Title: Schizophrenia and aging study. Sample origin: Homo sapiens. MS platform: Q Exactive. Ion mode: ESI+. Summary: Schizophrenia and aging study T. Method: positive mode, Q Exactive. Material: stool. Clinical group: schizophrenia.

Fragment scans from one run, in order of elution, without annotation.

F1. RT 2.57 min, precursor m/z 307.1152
79.0561, 4; 84.8710, 4; 86.0964, 13; 90.9765, 9; 96.0443, 4
126.1279, 11; 132.1022, 4; 187.0583, 4; 202.9573, 4; 224.9367, 5
232.0703, 8; 246.9243, 4; 256.1553, 5; 277.2490, 5; 307.1150, 100

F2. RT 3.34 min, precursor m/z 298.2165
70.8903, 4; 85.0284, 11; 87.0442, 5; 88.9786, 4; 89.0597, 14
91.8901, 4; 147.0441, 5; 157.8477, 4; 168.1021, 8; 168.1088, 4
199.8092, 5; 206.8294, 4; 298.2164, 100

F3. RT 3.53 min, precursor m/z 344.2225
55.0547, 4; 79.0545, 3; 83.0493, 3; 89.0597, 9; 90.9765, 8
95.0855, 6; 97.0647, 3; 107.0494, 3; 109.0650, 4; 109.1011, 4
110.0602, 4; 123.0805, 4; 133.0859, 5; 136.0760, 7; 145.1012, 4
149.1324, 3; 150.0915, 8; 230.1383, 5; 242.9219, 3; 268.9594, 3
275.2001, 5; 344.2219, 100

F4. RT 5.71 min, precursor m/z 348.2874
56.0200, 5; 57.0703, 8; 69.0702, 6; 70.0136, 5; 83.0855, 9
89.0596, 11; 90.9766, 12; 111.1168, 10; 146.8802, 6; 151.0966, 11
159.8710, 5; 160.0533, 5; 215.0231, 6; 326.6854, 7; 331.2838, 6
348.2872, 100
